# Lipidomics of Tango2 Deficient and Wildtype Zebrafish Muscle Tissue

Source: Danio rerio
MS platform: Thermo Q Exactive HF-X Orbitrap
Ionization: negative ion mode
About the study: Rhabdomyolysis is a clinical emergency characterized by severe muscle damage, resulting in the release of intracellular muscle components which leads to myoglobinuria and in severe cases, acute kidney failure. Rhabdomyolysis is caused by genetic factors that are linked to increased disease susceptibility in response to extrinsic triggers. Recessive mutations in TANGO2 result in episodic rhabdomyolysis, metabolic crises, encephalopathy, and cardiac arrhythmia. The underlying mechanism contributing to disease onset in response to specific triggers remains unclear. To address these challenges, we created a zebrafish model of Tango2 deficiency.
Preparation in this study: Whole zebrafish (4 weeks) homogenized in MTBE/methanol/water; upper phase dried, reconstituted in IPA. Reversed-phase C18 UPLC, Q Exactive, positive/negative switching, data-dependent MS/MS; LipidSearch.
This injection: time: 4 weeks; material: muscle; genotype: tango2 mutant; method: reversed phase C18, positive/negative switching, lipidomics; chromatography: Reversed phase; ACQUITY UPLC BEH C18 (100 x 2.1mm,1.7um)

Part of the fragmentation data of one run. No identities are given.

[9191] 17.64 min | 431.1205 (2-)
strong (>30%): 231.0753 199.0377 173.0581
medium (5-30%): 431.1155 411.0062 390.9944 231.0094 215.3449 171.0562 143.0495

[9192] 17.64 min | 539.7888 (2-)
strong (>30%): 280.8698 236.8789 216.4376 190.9283 187.9413 146.9379
medium (5-30%): 216.4125 174.8785 162.9333 102.9478

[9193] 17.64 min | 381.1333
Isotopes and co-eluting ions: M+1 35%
strong (>30%): 381.1342
medium (5-30%): 340.9890 240.0654 208.0757 154.0529
weak (<5%): 361.0014 320.9952 315.9967 162.8384 96.9593

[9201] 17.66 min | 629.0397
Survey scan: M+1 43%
strong (>30%): 629.0399
medium (5-30%): 215.0717 215.0346
weak (<5%): 609.0317 301.7068 215.1021 215.0081 214.9801 82.9390 60.9387

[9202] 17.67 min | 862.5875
strong (>30%): 219.1330 213.0150
medium (5-30%): 448.7058 134.9559 67.9522 60.0809

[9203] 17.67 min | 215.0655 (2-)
strong (>30%): 182.8597 125.8725
medium (5-30%): 215.0693 194.9870 166.9927 157.8627 126.8805
weak (<5%): 219.1184 195.0072 128.9951

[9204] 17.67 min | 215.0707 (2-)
strong (>30%): 182.8597 125.8725
medium (5-30%): 194.9876 166.9921 157.8625 126.8806
weak (<5%): 219.1107 195.0076 153.1281 128.9949

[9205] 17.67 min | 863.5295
strong (>30%): 701.8430 213.0140 104.0604 60.9328

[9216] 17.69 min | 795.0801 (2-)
strong (>30%): 795.0834 217.5251
medium (5-30%): 301.6996 213.0147 123.6606 69.7993 60.6425

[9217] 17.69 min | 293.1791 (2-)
strong (>30%): 293.1799 96.9592
medium (5-30%): 272.9976 252.9899 217.5036
weak (<5%): 250.9426 164.8360 162.8382 92.9948 60.6400

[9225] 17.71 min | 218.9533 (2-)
strong (>30%): 198.9815 174.9895 160.8417 158.8941
medium (5-30%): 198.9994 170.9868 159.8943 157.8848 142.8974 129.8663

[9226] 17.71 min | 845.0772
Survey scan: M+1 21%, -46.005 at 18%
strong (>30%): 845.0766 218.1454 218.1195
medium (5-30%): 762.6317 436.7466 201.1487 86.0156

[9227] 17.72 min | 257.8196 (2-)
strong (>30%): 221.8427 219.8456
weak (<5%): 257.8192

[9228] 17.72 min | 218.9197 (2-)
strong (>30%): 174.9894 160.8417
medium (5-30%): 201.8346 198.9998 198.9827 178.9920 170.9874 159.8931 158.8922 129.8665

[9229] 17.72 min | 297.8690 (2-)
strong (>30%): 261.8930 219.8456
medium (5-30%): 260.8853 246.8692 217.4268
weak (<5%): 297.8711 242.9189 228.9037 125.8728 112.9849

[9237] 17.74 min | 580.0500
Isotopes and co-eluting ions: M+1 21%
strong (>30%): 580.0505
medium (5-30%): 367.0357
weak (<5%): 560.0428 559.0349 511.0419 491.0526 339.8278 275.9816 219.0157 218.9906

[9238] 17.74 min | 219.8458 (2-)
strong (>30%): 219.8456
medium (5-30%): 160.8416
weak (<5%): 202.8868 201.8802 201.8346 184.8762 159.8938 158.8854 143.8988 129.8665

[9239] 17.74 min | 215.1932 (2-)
strong (>30%): 182.8592 125.8725
medium (5-30%): 194.9875 166.9926 157.8626 126.8802
weak (<5%): 219.1193 195.0064 170.8703 159.0424

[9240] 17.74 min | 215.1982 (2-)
strong (>30%): 182.8596 125.8725
medium (5-30%): 194.9876 157.8626 126.8805
weak (<5%): 170.8706 166.9921 128.9952 122.8934 60.9421

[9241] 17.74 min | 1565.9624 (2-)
strong (>30%): 1369.2649 1305.9832 710.7885 690.8856 688.0200 301.7101 165.6393 143.0295 124.8985

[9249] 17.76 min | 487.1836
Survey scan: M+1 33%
strong (>30%): 487.1845 259.1070 73.0398
medium (5-30%): 218.9595 173.0577 85.0398
weak (<5%): 328.7011 327.7327 218.9348 58.0290

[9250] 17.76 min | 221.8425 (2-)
strong (>30%): 221.8427
medium (5-30%): 162.8387
weak (<5%): 219.1174 204.8836 203.8315 186.8733 176.8368 161.8945 160.8860 145.8987

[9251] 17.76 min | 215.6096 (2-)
strong (>30%): 125.8725
medium (5-30%): 182.8599 157.8627 126.8806
weak (<5%): 219.1118 194.9878 170.8701 166.9922 122.8934

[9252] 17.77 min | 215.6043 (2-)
strong (>30%): 125.8725
medium (5-30%): 182.8593 157.8626 126.8803
weak (<5%): 219.0712 194.9869 170.8704 166.9922

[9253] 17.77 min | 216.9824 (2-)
strong (>30%): 172.9927 156.8943 127.8696
medium (5-30%): 219.0554 184.8587 159.8597 155.8865 145.0265 140.8993 126.8731

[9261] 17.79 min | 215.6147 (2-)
strong (>30%): 125.8725
medium (5-30%): 182.8596 157.8626 126.8801
weak (<5%): 194.9878 170.8702 166.9922

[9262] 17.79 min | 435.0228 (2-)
strong (>30%): 435.0234
weak (<5%): 415.0141 395.0128 367.0211 347.0114 327.0058 307.0009 218.1756 169.7194 60.6135

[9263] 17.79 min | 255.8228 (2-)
strong (>30%): 219.8456
weak (<5%): 112.9848

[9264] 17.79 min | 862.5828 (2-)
strong (>30%): 709.2215 595.2484 365.0429 301.7153 213.0152 123.2782 115.0808 61.9008 60.9409
medium (5-30%): 89.8090

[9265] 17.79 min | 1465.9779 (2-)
strong (>30%): 1305.9662 833.7184 709.4662 709.3292 367.4985 363.3790 299.4600 286.3947 240.5941 226.1463

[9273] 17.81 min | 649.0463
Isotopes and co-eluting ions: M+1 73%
strong (>30%): 649.0463
medium (5-30%): 435.0226
weak (<5%): 629.0416 580.0502 521.0229 387.0245 367.0177 347.0099 213.0152 60.9363

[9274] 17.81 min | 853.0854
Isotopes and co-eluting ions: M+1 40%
strong (>30%): 853.0925 218.0695 218.0426
medium (5-30%): 377.6855 328.8678 259.0336 213.0147

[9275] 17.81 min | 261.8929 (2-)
strong (>30%): 261.8929 246.8694 219.8457 160.8418
medium (5-30%): 242.9188 228.9032 224.9081 223.8395 210.8923 202.8874

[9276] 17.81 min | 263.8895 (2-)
strong (>30%): 263.8900 248.8663 221.8426 162.8386
medium (5-30%): 244.9161 242.9191 230.9001 228.9028 217.4228 99.9249

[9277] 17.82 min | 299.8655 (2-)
strong (>30%): 263.8901 262.8816 261.8930 221.8425 112.9848
medium (5-30%): 260.8857 248.8664 219.8457 187.9414 68.9949

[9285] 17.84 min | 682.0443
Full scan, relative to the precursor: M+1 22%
strong (>30%): 682.0437 453.0338 213.0138
medium (5-30%): 650.0529 143.0108 60.9359
weak (<5%): 442.1210 239.0112 229.0106 178.0952

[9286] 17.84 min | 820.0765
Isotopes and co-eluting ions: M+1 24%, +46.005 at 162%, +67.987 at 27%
strong (>30%): 820.0724 215.9866
medium (5-30%): 140.8395 140.0088 112.9976 80.0460

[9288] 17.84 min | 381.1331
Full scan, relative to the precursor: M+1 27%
strong (>30%): 381.1344
medium (5-30%): 340.9876 240.0648 208.0755 154.0528
weak (<5%): 361.0039 320.9962 162.8394 99.9254 96.9592

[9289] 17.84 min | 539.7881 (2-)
strong (>30%): 215.3528 215.3264 146.9379 102.9480
medium (5-30%): 280.8710 218.8686 190.9280 187.9414 174.8786 60.8480

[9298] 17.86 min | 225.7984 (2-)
strong (>30%): 99.9249
medium (5-30%): 243.8094 225.7990
weak (<5%): 141.9123 123.9014 122.8935 112.9848 100.9251 97.9304

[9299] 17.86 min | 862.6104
strong (>30%): 849.9539 702.1790 425.7190 370.2368 213.0136 60.9344

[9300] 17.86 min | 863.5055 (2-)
strong (>30%): 712.4085 435.0209 213.0147 60.9455 60.9422
medium (5-30%): 712.5347 390.8977 206.0273 126.8298 92.3284

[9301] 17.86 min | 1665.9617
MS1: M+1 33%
strong (>30%): 1291.8760 1228.3748 712.6353 712.4922 632.5502 198.9130 157.7165

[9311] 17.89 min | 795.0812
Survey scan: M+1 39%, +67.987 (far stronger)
strong (>30%): 795.0848 219.0321 60.5847
medium (5-30%): 551.5225 222.6468 198.7344 61.4766

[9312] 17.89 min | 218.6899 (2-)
strong (>30%): 174.9897 158.8932 127.8695
medium (5-30%): 198.9994 198.9818 178.9919 175.0376 170.9870 159.8590 142.8974

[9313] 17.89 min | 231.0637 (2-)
strong (>30%): 231.0640 175.9417 159.0421 99.9250
medium (5-30%): 187.9418 186.9342 167.0673 143.9514 127.8697 115.9198

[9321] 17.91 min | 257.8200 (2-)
strong (>30%): 221.8425 219.8455
weak (<5%): 257.8197

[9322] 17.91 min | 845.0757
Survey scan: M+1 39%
strong (>30%): 845.0679 840.5008 639.5096 595.6429 429.0121 401.7939 392.7794 249.1950 219.0514 219.0270

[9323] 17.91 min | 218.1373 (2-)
strong (>30%): 159.8596 127.8695
medium (5-30%): 174.9902 128.8779
weak (<5%): 181.8973 172.8674 158.8922 158.8462 157.8849 142.8976

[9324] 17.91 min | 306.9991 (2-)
strong (>30%): 306.9996
medium (5-30%): 286.9916 266.9876 219.0502
weak (<5%): 278.9867 256.5697 240.9896 236.9935 96.9587 60.5845

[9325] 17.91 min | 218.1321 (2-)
strong (>30%): 127.8695
medium (5-30%): 174.9897 159.8596 128.8778
weak (<5%): 198.9815 181.8972 172.8670 158.8927 158.8462 142.8974

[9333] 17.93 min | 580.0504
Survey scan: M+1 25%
strong (>30%): 580.0504
medium (5-30%): 367.0352
weak (<5%): 560.0458 559.0380 540.0378 491.0471 441.3703 347.0307 319.0330 219.0096

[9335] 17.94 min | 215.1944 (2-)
strong (>30%): 125.8725
medium (5-30%): 194.9875 182.8599 157.8627 126.8803
weak (<5%): 219.1178 170.8706 166.9921 159.0422 122.8933

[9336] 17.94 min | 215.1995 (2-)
strong (>30%): 125.8725
medium (5-30%): 194.9870 182.8595 157.8625 126.8803
weak (<5%): 219.1021 170.8707 166.9925 122.8933

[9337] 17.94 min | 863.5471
strong (>30%): 701.5318 435.4189 213.0150 60.9328

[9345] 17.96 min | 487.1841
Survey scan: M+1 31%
strong (>30%): 487.1834 259.1069 73.0397
medium (5-30%): 219.1245 173.0579 85.0400
weak (<5%): 376.9832 338.9167 301.1198 176.1746

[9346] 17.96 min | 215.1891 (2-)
strong (>30%): 125.8725
medium (5-30%): 194.9876 182.8595 157.8626 126.8804
weak (<5%): 218.9430 186.8974 170.8710 166.9924 122.8933

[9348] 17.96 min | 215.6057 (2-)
strong (>30%): 125.8725
medium (5-30%): 157.8626 126.8803
weak (<5%): 219.0121 194.9871 182.8598 170.8704 122.8936

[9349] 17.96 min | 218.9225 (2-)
strong (>30%): 201.8345 174.9897 160.8418 129.8671
medium (5-30%): 202.8869 198.9816 184.8760 158.8922 142.8976 127.8693

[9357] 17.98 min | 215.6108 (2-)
strong (>30%): 125.8725
medium (5-30%): 182.8598 157.8627 126.8803
weak (<5%): 218.1702 194.9874 170.8710 166.9924 122.8935

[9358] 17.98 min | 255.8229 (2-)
strong (>30%): 219.8456
weak (<5%): 215.9533 112.9849

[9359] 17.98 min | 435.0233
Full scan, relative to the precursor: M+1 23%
strong (>30%): 435.0235
weak (<5%): 415.0189 395.0079 367.0179 347.0125 327.0063 233.0066 60.9424

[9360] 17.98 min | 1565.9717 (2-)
strong (>30%): 1544.1543 765.9020 217.4634 217.4378
medium (5-30%): 1192.9174 877.8568 779.7675 248.3407 213.8770 190.2873

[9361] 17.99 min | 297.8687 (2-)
strong (>30%): 261.8931 219.8454
medium (5-30%): 260.8849 246.8695
weak (<5%): 297.8698 242.9192 228.9034 217.4264 125.8725 112.9848

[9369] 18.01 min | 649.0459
strong (>30%): 649.0467
medium (5-30%): 435.0230
weak (<5%): 629.0405 580.0477 387.0253 367.0192 347.0134 213.0146 60.9377 60.9345

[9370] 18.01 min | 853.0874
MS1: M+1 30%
strong (>30%): 853.0871
medium (5-30%): 608.3951 390.4197 309.7276 213.9962 155.9749 110.0678 107.9461 90.0925 84.0020

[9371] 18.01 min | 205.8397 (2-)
strong (>30%): 125.8725
medium (5-30%): 161.8495 160.8417 157.8626
weak (<5%): 205.8401 174.8605

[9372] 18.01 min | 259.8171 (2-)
strong (>30%): 223.8396 221.8427
weak (<5%): 259.8173 218.0643 217.8508

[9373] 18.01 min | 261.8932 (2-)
strong (>30%): 261.8930 246.8692 223.8395 219.8455 160.8418
medium (5-30%): 242.9191 228.9030 224.9075 220.8539 210.8924

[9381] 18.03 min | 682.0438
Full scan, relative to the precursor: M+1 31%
strong (>30%): 682.0424 453.0338 215.9872 213.0148
medium (5-30%): 650.0591 229.0094 143.0103 92.9949
weak (<5%): 640.6952 237.9774

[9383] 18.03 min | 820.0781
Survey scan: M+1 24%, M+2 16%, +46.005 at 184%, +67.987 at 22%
strong (>30%): 820.0776 219.0238
medium (5-30%): 682.4197 369.2881

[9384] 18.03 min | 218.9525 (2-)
strong (>30%): 201.8348 174.9897 160.8417 129.8668
medium (5-30%): 202.8878 201.8789 198.9818 184.8760 158.8922 127.8691

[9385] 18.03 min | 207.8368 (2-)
strong (>30%): 163.8465 162.8386 127.8695 125.8725
medium (5-30%): 176.8588 159.8596 157.8625
weak (<5%): 207.8392 161.8851

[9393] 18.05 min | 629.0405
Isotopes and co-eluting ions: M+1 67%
strong (>30%): 629.0399
medium (5-30%): 215.0466
weak (<5%): 471.9305 215.1906 215.1100 215.0825 215.0149 214.9882 60.9361 56.9916

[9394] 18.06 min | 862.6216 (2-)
strong (>30%): 410.2349 337.2552 229.9658 219.1411 219.1158 213.0145 190.7923 60.5801

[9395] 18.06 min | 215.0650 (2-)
strong (>30%): 182.8596 125.8725
medium (5-30%): 194.9872 166.9928 157.8627 126.8803 122.8939
weak (<5%): 219.1195 170.8704 159.0424

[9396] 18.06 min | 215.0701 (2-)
strong (>30%): 125.8726
medium (5-30%): 219.1235 194.9873 182.8594 166.9933 157.8626 126.8804
weak (<5%): 215.0695 170.8705 122.8934

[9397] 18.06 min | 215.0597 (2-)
strong (>30%): 182.8595 125.8725
medium (5-30%): 194.9875 157.8626 126.8804 122.8933
weak (<5%): 219.1218 186.8965 170.8704 166.9918

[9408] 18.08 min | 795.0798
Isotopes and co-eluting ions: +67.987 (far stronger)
strong (>30%): 795.0815 301.6982 219.0335
medium (5-30%): 202.1303 124.8280

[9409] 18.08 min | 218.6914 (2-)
strong (>30%): 174.9897 127.8696
medium (5-30%): 198.9998 198.9818 178.9929 170.9874 159.8596 158.8925 142.8978 61.9872

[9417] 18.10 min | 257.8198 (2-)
strong (>30%): 221.8426 219.8457
weak (<5%): 257.8201

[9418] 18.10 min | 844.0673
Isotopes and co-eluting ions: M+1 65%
strong (>30%): 844.0685 219.0112
medium (5-30%): 677.0261 603.1447 536.0275 155.0500 59.9598

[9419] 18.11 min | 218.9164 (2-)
strong (>30%): 202.8868 201.8342 198.9992 198.9819 174.9900 160.8418 159.8932 158.8941 142.8973 129.8668

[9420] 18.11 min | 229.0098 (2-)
strong (>30%): 229.0099 80.9158
medium (5-30%): 125.8725 99.9251
weak (<5%): 209.0039 204.8845 188.9969 181.8973 157.8626 100.9251

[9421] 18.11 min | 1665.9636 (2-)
strong (>30%): 1436.1566 1435.7507 1264.7896 752.7737 712.2704 301.7141
medium (5-30%): 507.0356 396.8075 312.1913 115.1164

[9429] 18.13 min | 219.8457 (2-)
strong (>30%): 219.8456
weak (<5%): 215.1943 202.8873 201.8823 201.8349 184.8761 160.8416 159.8940 143.8980 129.8665

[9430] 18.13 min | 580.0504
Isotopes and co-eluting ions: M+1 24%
strong (>30%): 580.0507
medium (5-30%): 367.0352
weak (<5%): 560.0427 559.0297 491.0494 349.9258 215.2367 215.2094 215.1731 60.9351

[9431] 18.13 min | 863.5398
strong (>30%): 709.5229 213.0159 60.9414
medium (5-30%): 284.0712 204.7628 191.1590 60.9383

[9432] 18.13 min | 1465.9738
strong (>30%): 912.9160 511.0035 434.4720 182.9630

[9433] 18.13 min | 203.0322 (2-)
strong (>30%): 203.0324 159.0423
medium (5-30%): 166.8327 161.8937 160.8922 123.8772
weak (<5%): 221.8429 160.0461 143.8645 99.9250

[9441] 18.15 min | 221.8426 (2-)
strong (>30%): 221.8426
medium (5-30%): 162.8387
weak (<5%): 215.6258 215.5995 204.8837 203.8752 203.8319 176.8368 161.8941 145.8986

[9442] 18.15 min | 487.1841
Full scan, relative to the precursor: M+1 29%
strong (>30%): 487.1845 259.1068 73.0398
medium (5-30%): 219.0185 173.0579 85.0397

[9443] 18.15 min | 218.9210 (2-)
strong (>30%): 201.8352 198.9812 174.9899 170.9866 160.8419 159.8933 158.8939 129.8664 61.9872
medium (5-30%): 198.9994

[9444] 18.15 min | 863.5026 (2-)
strong (>30%): 217.6169 213.0146
medium (5-30%): 347.0124 105.8211 90.1991 77.6360 75.7194 69.3935 63.5737 60.6352

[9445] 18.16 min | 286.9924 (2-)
strong (>30%): 286.9925
medium (5-30%): 266.9845 236.9949 226.9922 217.6071 59.0239
weak (<5%): 301.6624 246.9997 223.8383 60.6336

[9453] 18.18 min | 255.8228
strong (>30%): 219.8456

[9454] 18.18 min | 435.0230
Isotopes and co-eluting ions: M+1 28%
strong (>30%): 435.0235
weak (<5%): 415.0214 347.0122 327.0060 270.0063 219.0134 178.1140

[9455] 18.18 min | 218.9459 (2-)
strong (>30%): 201.8352 198.9818 174.9900 160.8418 158.8921 129.8664 61.9874
medium (5-30%): 198.9999 170.9872 142.8976

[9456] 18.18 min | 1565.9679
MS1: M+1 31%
strong (>30%): 701.6839 500.2055 301.7038 252.9555 128.8765 109.4111

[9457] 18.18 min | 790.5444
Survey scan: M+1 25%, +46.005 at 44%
strong (>30%): 761.6132 701.6134 283.2659 255.2348 124.1126 60.9321

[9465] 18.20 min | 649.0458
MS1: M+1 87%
strong (>30%): 649.0463
medium (5-30%): 435.0230
weak (<5%): 629.0396 580.0564 436.0256 387.0247 347.0124 301.7043 213.0148 60.9349

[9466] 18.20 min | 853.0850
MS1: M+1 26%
strong (>30%): 853.0831 60.9333
medium (5-30%): 701.7409 96.0611 70.0794 60.9899

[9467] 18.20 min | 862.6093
strong (>30%): 217.0553 217.0287 213.0152
medium (5-30%): 258.8446 148.8501

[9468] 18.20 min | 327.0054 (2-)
strong (>30%): 327.0057
medium (5-30%): 307.0020 286.9933 216.4175
weak (<5%): 240.9902 218.9856 216.4433 169.4319 60.7108 60.7079

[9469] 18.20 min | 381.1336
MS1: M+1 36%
strong (>30%): 381.1342
medium (5-30%): 340.9898 240.0659 208.0755 154.0533
weak (<5%): 360.9897 96.9589 54.9455 50.0274

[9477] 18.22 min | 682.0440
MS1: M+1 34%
strong (>30%): 682.0432 453.0340 213.0145
medium (5-30%): 650.0529 239.0115 229.0087 143.0107 60.9351
weak (<5%): 413.7328 337.0269

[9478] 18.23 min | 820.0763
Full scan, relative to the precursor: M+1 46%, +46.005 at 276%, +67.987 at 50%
strong (>30%): 820.0746 215.9931
medium (5-30%): 716.1425 703.6714 316.1293 296.7498 215.9681

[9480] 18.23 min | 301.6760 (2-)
strong (>30%): 265.8857 263.8901 221.8436 215.2831 215.2570
medium (5-30%): 264.8825 262.8822 223.8396 112.9848 60.8676

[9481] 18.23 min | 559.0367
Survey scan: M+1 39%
strong (>30%): 559.0360
medium (5-30%): 215.2728 215.2466
weak (<5%): 539.0262 511.9128 504.1204 392.9862 301.7396 297.7926 101.8764

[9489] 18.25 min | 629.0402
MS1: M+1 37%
strong (>30%): 629.0400
weak (<5%): 609.0335 601.0954 521.0219

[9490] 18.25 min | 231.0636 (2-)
strong (>30%): 231.0641 184.9502 159.0420
medium (5-30%): 187.9416 175.9417 167.0673 143.9514 127.8696 115.9197 99.9249

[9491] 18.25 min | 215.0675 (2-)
strong (>30%): 125.8725
medium (5-30%): 194.9873 182.8594 157.8626 126.8800
weak (<5%): 215.0689 186.8982 170.8706 166.9930 122.8932

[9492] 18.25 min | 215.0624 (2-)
strong (>30%): 125.8725
medium (5-30%): 194.9877 182.8597 166.9926 157.8625 126.8802
weak (<5%): 219.1112 186.8976 170.8709 122.8933

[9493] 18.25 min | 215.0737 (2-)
strong (>30%): 125.8725
medium (5-30%): 194.9876 182.8597 157.8626 126.8802 122.8933
weak (<5%): 219.1055 186.8972 170.8705 166.9926

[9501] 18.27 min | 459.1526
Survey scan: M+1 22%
strong (>30%): 245.0910
medium (5-30%): 459.1519

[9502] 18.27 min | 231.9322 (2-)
strong (>30%): 187.9418 186.9339 175.9415 143.9514 129.9358 127.8695 116.9276 115.9199 100.9327 99.9249

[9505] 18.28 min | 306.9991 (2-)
strong (>30%): 307.0000 286.9924
medium (5-30%): 266.9889 217.3164 217.2898
weak (<5%): 247.0029 240.9898 161.8411 130.9826 96.9592

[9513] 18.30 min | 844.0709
strong (>30%): 218.7561 161.0974
medium (5-30%): 91.9457 61.9871
